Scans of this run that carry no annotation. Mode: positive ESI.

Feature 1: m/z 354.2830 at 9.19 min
BEGIN PEAKS
[103.057,10000]
[175.037,7183]
[255.103,195]
[293.967,104]
[295.019,162]
[299.163,208]
[309.322,202]
[336.224,696]
[337.253,2971]
END PEAKS

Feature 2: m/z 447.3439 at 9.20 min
BEGIN PEAKS
[149.022,172]
[255.209,302]
[273.220,1263]
[329.164,185]
[335.041,212]
[344.187,547]
[345.158,307]
[346.166,3145]
[347.173,158]
[353.182,119]
[359.173,102]
[360.181,498]
[361.025,117]
[361.187,132]
[373.190,220]
[374.197,1161]
[388.211,214]
[389.220,10000]
[391.105,2081]
END PEAKS

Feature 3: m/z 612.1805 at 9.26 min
BEGIN PEAKS
[142.052,417]
[149.044,2462]
[167.055,876]
[183.780,435]
[189.218,596]
[221.083,2527]
[222.083,679]
[223.080,1365]
[225.018,383]
[239.094,1805]
[240.093,584]
[241.092,916]
[243.258,386]
[269.155,452]
[281.049,959]
[282.048,501]
[283.045,775]
[285.007,3010]
[286.009,1599]
[287.005,3152]
[299.060,2629]
[300.059,1052]
[301.058,1578]
[311.245,476]
[355.068,7661]
[356.069,3960]
[357.066,10000]
[402.978,1357]
[415.030,576]
[417.032,964]
[420.995,994]
[483.062,474]
[544.573,440]
END PEAKS

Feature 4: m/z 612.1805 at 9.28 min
BEGIN PEAKS
[221.044,528]
[223.027,355]
[281.025,421]
[281.919,352]
[282.840,205]
[332.328,253]
[355.138,5234]
[355.989,3066]
[357.092,10000]
[371.165,895]
[372.111,370]
[373.115,482]
[389.208,198]
[403.083,175]
[417.006,338]
[427.672,312]
[441.346,282]
[445.116,189]
[450.372,298]
[475.186,163]
[490.943,264]
[525.211,331]
[526.990,219]
[552.477,428]
[553.303,252]
[562.387,187]
[567.377,418]
[567.980,611]
[568.943,286]
[578.992,984]
[583.907,303]
[585.821,240]
[592.208,175]
[593.550,457]
[595.026,1425]
[602.863,268]
END PEAKS

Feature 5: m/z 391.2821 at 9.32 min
BEGIN PEAKS
[71.066,1633]
[101.028,101]
[113.067,3213]
[139.038,102]
[148.934,10000]
[165.106,129]
[166.988,1815]
[176.093,134]
[220.886,116]
[237.184,171]
[247.207,224]
[251.068,149]
[260.996,2920]
[275.149,151]
[279.050,9897]
[328.334,194]
[333.222,193]
[335.195,114]
[346.235,107]
[346.953,333]
[355.174,226]
[373.197,882]
[374.228,306]
END PEAKS

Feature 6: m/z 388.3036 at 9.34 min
BEGIN PEAKS
[86.112,407]
[103.102,266]
[145.004,3230]
[146.005,1039]
[148.897,497]
[163.128,257]
[164.018,371]
[187.126,527]
[192.196,1019]
[205.092,453]
[209.122,859]
[210.202,2466]
[227.230,625]
[228.164,1777]
[241.207,309]
[241.999,248]
[247.951,347]
[269.275,249]
[279.129,826]
[306.970,325]
[311.243,1326]
[312.278,4055]
[313.159,227]
[329.302,2280]
[330.153,10000]
[331.198,1862]
[332.122,2134]
[333.061,4290]
[333.969,425]
[344.018,2637]
[344.861,789]
[345.663,307]
[348.000,266]
[371.175,2466]
[372.178,726]
[380.702,321]
END PEAKS

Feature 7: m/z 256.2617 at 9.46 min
BEGIN PEAKS
[69.047,956]
[83.051,133]
[103.054,250]
[121.088,579]
[126.928,1044]
[128.037,1915]
[142.038,1384]
[144.171,781]
[155.930,1080]
[161.097,813]
[175.113,469]
[180.984,992]
[194.110,1494]
[196.110,3918]
[197.066,2047]
[198.221,1455]
[203.184,842]
[213.187,680]
[214.116,2050]
[215.208,415]
[220.201,4404]
[221.222,307]
[223.074,1364]
[228.180,2551]
[229.290,569]
[238.204,10000]
[239.137,4246]
END PEAKS

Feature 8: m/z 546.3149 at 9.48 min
BEGIN PEAKS
[142.031,3164]
[159.976,6519]
[188.014,184]
[340.021,178]
[344.262,181]
[361.253,1151]
[405.292,797]
[415.330,119]
[430.275,128]
[438.832,124]
[441.138,132]
[447.250,374]
[454.858,123]
[455.904,248]
[457.075,181]
[461.130,144]
[461.756,148]
[465.202,121]
[472.499,299]
[483.232,504]
[486.219,303]
[486.903,471]
[488.269,399]
[501.781,721]
[502.931,953]
[503.959,330]
[511.477,149]
[518.309,142]
[522.790,281]
[523.547,155]
[526.184,212]
[528.261,10000]
[528.917,1041]
[530.725,125]
[536.749,498]
[537.878,275]
END PEAKS

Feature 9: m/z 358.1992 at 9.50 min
BEGIN PEAKS
[113.083,101]
[115.032,145]
[125.098,146]
[133.013,345]
[169.005,119]
[178.067,114]
[205.052,112]
[216.126,169]
[221.119,104]
[240.093,119]
[244.102,135]
[245.151,407]
[255.036,262]
[269.270,151]
[270.090,230]
[279.132,178]
[295.059,344]
[298.040,308]
[299.070,697]
[313.043,10000]
[314.064,122]
[314.931,104]
[315.895,188]
[322.178,129]
[323.102,210]
[324.966,177]
[326.977,257]
[329.099,190]
[330.178,250]
[340.181,1548]
[341.141,1499]
END PEAKS

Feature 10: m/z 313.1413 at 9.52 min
BEGIN PEAKS
[91.042,2157]
[97.014,221]
[111.022,244]
[113.113,168]
[128.980,312]
[148.995,1703]
[170.177,150]
[171.038,299]
[178.014,209]
[182.996,400]
[185.093,183]
[201.183,191]
[205.043,10000]
[210.918,785]
[213.080,361]
[221.035,279]
[225.192,313]
[235.094,148]
[238.947,2205]
[241.040,374]
[243.036,278]
[253.169,3198]
[254.093,651]
[255.166,333]
[257.120,290]
[267.130,1342]
[268.147,472]
[269.129,477]
[271.144,1642]
[277.197,950]
[281.037,444]
[283.294,302]
[291.739,425]
[295.158,4099]
[296.256,730]
[297.071,208]
END PEAKS

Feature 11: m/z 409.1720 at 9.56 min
BEGIN PEAKS
[99.016,398]
[162.118,358]
[174.223,372]
[214.140,493]
[223.034,279]
[244.897,551]
[252.063,773]
[257.192,377]
[275.078,381]
[284.137,364]
[285.050,461]
[286.276,579]
[305.039,402]
[307.720,913]
[309.034,343]
[312.848,311]
[317.074,527]
[323.221,288]
[323.848,656]
[331.195,512]
[335.176,734]
[345.133,375]
[349.176,2498]
[349.970,393]
[353.226,707]
[356.914,631]
[363.239,2094]
[364.193,1271]
[365.164,1792]
[366.336,656]
[372.059,401]
[373.242,872]
[374.459,446]
[375.159,751]
[391.293,10000]
[392.255,2013]
END PEAKS

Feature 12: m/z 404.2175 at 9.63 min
BEGIN PEAKS
[127.093,1542]
[138.042,2163]
[151.141,1959]
[169.118,4087]
[208.057,1241]
[210.206,4255]
[217.059,1332]
[219.239,1097]
[223.184,1450]
[241.103,2512]
[243.231,1044]
[245.171,809]
[262.986,3132]
[270.955,1346]
[274.144,1010]
[279.030,779]
[316.171,865]
[323.007,1552]
[330.255,1097]
[331.245,1603]
[335.141,862]
[341.133,8608]
[341.880,2170]
[343.935,5947]
[345.088,4666]
[346.201,1262]
[346.965,822]
[348.182,1241]
[357.180,3794]
[359.236,9214]
[359.862,3203]
[384.168,2380]
[386.018,10000]
[387.007,4243]
[388.097,929]
[389.179,1942]
END PEAKS

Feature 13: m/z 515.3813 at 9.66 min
BEGIN PEAKS
[157.024,382]
[169.118,608]
[183.893,536]
[211.070,908]
[237.079,388]
[243.217,517]
[306.090,516]
[350.919,1532]
[382.243,616]
[385.382,430]
[386.247,412]
[401.116,687]
[409.035,535]
[411.956,437]
[413.753,951]
[422.272,608]
[426.266,390]
[431.097,880]
[432.979,10000]
[433.997,1558]
[439.275,486]
[441.268,414]
[452.307,807]
[453.210,1571]
[456.451,570]
[457.426,1312]
[458.382,661]
[471.077,2133]
[471.946,3025]
[475.090,428]
[492.969,736]
[494.057,399]
[496.051,466]
[497.124,2220]
[498.068,3684]
[499.236,1406]
END PEAKS

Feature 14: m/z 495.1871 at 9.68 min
BEGIN PEAKS
[109.925,302]
[117.839,291]
[127.015,1091]
[179.046,930]
[181.025,3843]
[195.040,670]
[209.057,676]
[247.213,312]
[255.167,460]
[271.985,273]
[282.100,327]
[283.107,1785]
[302.144,315]
[306.218,333]
[313.118,5723]
[315.353,352]
[333.118,317]
[366.818,355]
[369.180,9507]
[383.064,560]
[439.126,10000]
[443.822,285]
[476.857,310]
[495.188,7207]
END PEAKS

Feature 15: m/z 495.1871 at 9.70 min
BEGIN PEAKS
[253.076,151]
[254.879,787]
[269.171,335]
[325.100,275]
[341.027,151]
[349.262,163]
[363.299,268]
[369.151,1669]
[370.240,355]
[373.393,168]
[383.103,471]
[404.691,809]
[407.136,298]
[410.016,441]
[412.755,162]
[420.108,180]
[428.355,492]
[431.393,153]
[434.187,250]
[435.186,324]
[436.138,228]
[437.375,352]
[438.137,236]
[439.086,10000]
[440.132,980]
[441.107,158]
[442.154,291]
[450.789,690]
[451.966,277]
[459.355,162]
[468.835,391]
[473.201,685]
[476.652,828]
[477.370,1125]
[478.314,490]
[486.733,524]
END PEAKS

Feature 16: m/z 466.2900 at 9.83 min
BEGIN PEAKS
[125.037,132]
[183.985,10000]
[185.021,123]
[253.108,187]
[319.251,102]
[321.079,116]
[374.185,104]
[392.873,109]
[399.344,139]
[403.364,341]
[405.997,185]
[413.124,209]
[421.362,444]
[422.135,118]
[422.897,197]
[426.282,105]
[430.211,181]
[431.317,175]
[434.096,141]
[448.247,9746]
[449.200,1394]
[449.941,168]
END PEAKS

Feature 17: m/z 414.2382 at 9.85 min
BEGIN PEAKS
[100.112,142]
[103.075,787]
[163.130,126]
[221.176,107]
[257.055,509]
[276.873,123]
[313.118,10000]
[327.233,105]
[329.265,107]
[336.124,118]
[359.689,126]
[369.180,3132]
[397.287,138]
[405.852,120]
END PEAKS

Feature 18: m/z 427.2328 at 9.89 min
BEGIN PEAKS
[109.059,107]
[111.033,646]
[128.999,1626]
[251.118,122]
[267.281,105]
[269.110,10000]
[269.929,132]
[281.025,202]
[287.186,2145]
[325.914,107]
[327.002,103]
[341.957,164]
[343.221,192]
[344.915,284]
[346.211,164]
[356.345,117]
[367.216,155]
[369.354,126]
[382.122,350]
[383.035,477]
[385.659,121]
[392.247,122]
[397.123,113]
[397.839,101]
[407.394,167]
[409.229,883]
[410.201,389]
[425.033,114]
END PEAKS

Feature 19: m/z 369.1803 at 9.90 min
BEGIN PEAKS
[121.030,262]
[128.953,658]
[133.000,210]
[146.010,169]
[152.848,178]
[175.016,334]
[179.132,230]
[189.163,523]
[190.167,371]
[207.169,312]
[253.935,181]
[257.056,1259]
[260.911,344]
[309.207,327]
[310.206,859]
[313.118,10000]
[327.076,3674]
[342.862,229]
[363.315,221]
END PEAKS

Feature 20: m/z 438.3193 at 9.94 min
BEGIN PEAKS
[95.097,623]
[105.036,670]
[109.095,1708]
[131.050,760]
[135.124,2084]
[137.107,686]
[151.139,592]
[157.104,731]
[173.142,1015]
[189.057,500]
[199.175,1179]
[217.183,2662]
[220.037,557]
[221.104,501]
[235.182,1056]
[241.150,511]
[271.264,491]
[278.158,1138]
[329.183,1056]
[344.739,634]
[353.939,741]
[361.305,2672]
[363.150,840]
[375.087,1028]
[378.239,1445]
[379.148,5102]
[383.256,620]
[393.281,3087]
[394.006,1718]
[395.124,1629]
[397.113,876]
[402.214,1022]
[412.263,924]
[415.955,932]
[420.141,10000]
[421.242,7143]
END PEAKS

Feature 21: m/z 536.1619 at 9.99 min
BEGIN PEAKS
[104.106,638]
[149.044,4246]
[167.054,1791]
[184.072,1483]
[221.083,866]
[223.062,828]
[225.041,374]
[239.093,583]
[281.049,4651]
[283.032,107]
[299.060,10000]
[326.963,257]
[341.016,548]
[344.974,2190]
[355.068,186]
[359.026,1766]
[415.034,3762]
[503.104,184]
END PEAKS

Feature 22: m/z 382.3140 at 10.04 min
BEGIN PEAKS
[103.115,10000]
[175.050,6597]
[184.202,161]
[185.100,430]
[193.045,536]
[200.997,167]
[210.097,264]
[212.140,215]
[217.058,215]
[220.167,224]
[258.060,183]
[264.111,310]
[285.056,408]
[293.311,166]
[295.017,429]
[297.063,647]
[297.843,150]
[308.097,253]
[309.231,265]
[318.072,521]
[319.170,1373]
[322.058,1804]
[323.117,1425]
[323.986,654]
[326.251,704]
[337.132,2837]
[337.830,858]
[338.820,426]
[344.053,192]
[346.179,1157]
[347.316,246]
[352.153,143]
[354.224,557]
[364.158,3372]
[365.207,1721]
[365.839,448]
END PEAKS

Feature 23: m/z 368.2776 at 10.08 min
BEGIN PEAKS
[81.044,432]
[85.119,684]
[103.087,599]
[131.029,391]
[144.117,361]
[147.131,812]
[161.177,596]
[189.204,1732]
[194.138,643]
[211.061,340]
[221.161,852]
[225.279,400]
[236.203,770]
[243.153,497]
[268.101,383]
[269.235,544]
[280.282,416]
[281.089,458]
[292.140,419]
[294.294,488]
[296.294,659]
[297.123,474]
[301.859,775]
[305.051,591]
[308.181,3105]
[309.133,10000]
[310.161,2452]
[313.062,7773]
[313.688,634]
[321.111,414]
[323.152,1339]
[327.125,1543]
[333.227,845]
[337.187,570]
[350.181,6074]
[351.191,4575]
END PEAKS

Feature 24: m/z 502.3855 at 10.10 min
BEGIN PEAKS
[165.051,1395]
[221.278,991]
[281.070,3772]
[295.708,1768]
[297.199,1056]
[298.318,874]
[301.180,847]
[304.936,1453]
[306.294,786]
[339.857,1486]
[343.113,913]
[358.934,765]
[362.178,1238]
[377.357,852]
[400.953,736]
[410.352,796]
[415.111,1919]
[423.260,864]
[431.247,1033]
[439.345,4714]
[440.230,1077]
[442.060,2380]
[443.057,1631]
[444.061,1306]
[444.724,1243]
[449.329,4148]
[456.446,1240]
[457.392,1766]
[458.118,2471]
[459.034,1718]
[472.183,1024]
[479.870,829]
[484.166,6685]
[485.180,10000]
[485.984,3284]
[488.195,1235]
END PEAKS

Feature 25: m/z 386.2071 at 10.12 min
BEGIN PEAKS
[120.103,536]
[148.003,579]
[155.029,700]
[175.204,556]
[177.184,871]
[187.235,1931]
[202.147,981]
[207.192,1174]
[221.199,740]
[222.141,517]
[229.266,619]
[230.256,466]
[263.209,1176]
[269.302,781]
[279.137,553]
[281.064,967]
[294.183,831]
[296.180,803]
[303.775,1630]
[305.113,1316]
[311.219,452]
[323.212,3477]
[325.915,1864]
[327.071,3989]
[331.030,443]
[340.148,621]
[341.336,4919]
[344.941,575]
[350.253,1509]
[351.165,620]
[356.088,1591]
[358.332,2404]
[368.187,10000]
[369.197,9502]
[369.980,674]
[378.387,1216]
END PEAKS

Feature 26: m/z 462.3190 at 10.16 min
BEGIN PEAKS
[105.010,147]
[107.121,305]
[123.073,215]
[135.080,358]
[146.912,155]
[157.149,157]
[164.097,267]
[186.068,163]
[201.135,157]
[203.127,157]
[231.183,243]
[239.245,255]
[240.167,149]
[241.233,196]
[265.127,266]
[283.065,200]
[290.129,169]
[347.177,256]
[371.192,1092]
[381.152,273]
[391.228,193]
[399.319,333]
[402.054,446]
[403.172,253]
[404.232,237]
[405.221,148]
[417.348,616]
[418.233,316]
[418.946,311]
[427.140,217]
[433.241,150]
[440.178,194]
[441.424,265]
[444.525,2520]
[445.166,10000]
[446.035,320]
END PEAKS

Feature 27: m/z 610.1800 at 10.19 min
BEGIN PEAKS
[149.044,1505]
[167.054,698]
[221.083,2341]
[225.042,204]
[239.093,1639]
[268.978,130]
[281.049,1199]
[285.008,3003]
[299.060,2216]
[339.034,126]
[344.974,581]
[355.068,10000]
[373.076,167]
[400.982,735]
[415.034,816]
[418.992,901]
[489.052,131]
END PEAKS

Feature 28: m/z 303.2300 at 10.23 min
BEGIN PEAKS
[123.078,419]
[135.150,131]
[137.110,321]
[145.150,224]
[149.093,127]
[150.992,130]
[163.190,188]
[167.103,294]
[169.163,295]
[175.129,198]
[183.123,342]
[187.101,408]
[189.048,161]
[191.165,427]
[192.973,165]
[197.122,454]
[199.245,198]
[201.118,1434]
[203.094,436]
[215.176,566]
[218.907,218]
[221.167,214]
[229.192,227]
[233.218,444]
[237.241,237]
[241.292,248]
[243.136,497]
[244.066,322]
[247.226,310]
[257.208,1038]
[261.119,459]
[262.843,144]
[267.207,1968]
[280.000,257]
[285.189,10000]
[286.153,1045]
END PEAKS

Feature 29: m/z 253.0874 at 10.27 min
BEGIN PEAKS
[59.080,737]
[71.091,152]
[112.022,225]
[121.080,170]
[138.139,1897]
[140.148,266]
[142.141,258]
[147.163,233]
[151.132,154]
[152.143,236]
[154.079,392]
[156.035,418]
[159.177,156]
[164.174,184]
[169.138,364]
[178.216,1958]
[179.215,182]
[181.149,218]
[183.198,236]
[191.214,385]
[193.138,953]
[194.145,531]
[195.069,1342]
[196.138,8042]
[207.142,312]
[209.820,424]
[211.061,3557]
[217.228,1174]
[221.130,360]
[235.183,10000]
[236.196,2815]
[237.014,195]
END PEAKS

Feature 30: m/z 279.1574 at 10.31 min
BEGIN PEAKS
[80.987,482]
[123.028,688]
[124.022,1015]
[133.027,239]
[137.079,1097]
[138.096,318]
[141.126,501]
[149.012,2788]
[150.095,563]
[164.130,523]
[165.093,369]
[166.876,405]
[177.054,320]
[179.144,372]
[181.028,282]
[183.051,309]
[193.215,531]
[195.060,950]
[204.978,10000]
[207.102,5493]
[209.158,858]
[219.201,324]
[220.223,264]
[221.138,654]
[222.178,1764]
[223.149,1081]
[232.984,803]
[235.175,253]
[236.232,3213]
[237.022,680]
[243.137,1769]
[244.255,355]
[250.997,3096]
[261.141,4253]
[262.170,821]
[264.047,256]
END PEAKS

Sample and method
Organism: Mus musculus
Material: lung
Method: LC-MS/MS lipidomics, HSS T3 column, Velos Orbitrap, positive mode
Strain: C57BL/6J
Project: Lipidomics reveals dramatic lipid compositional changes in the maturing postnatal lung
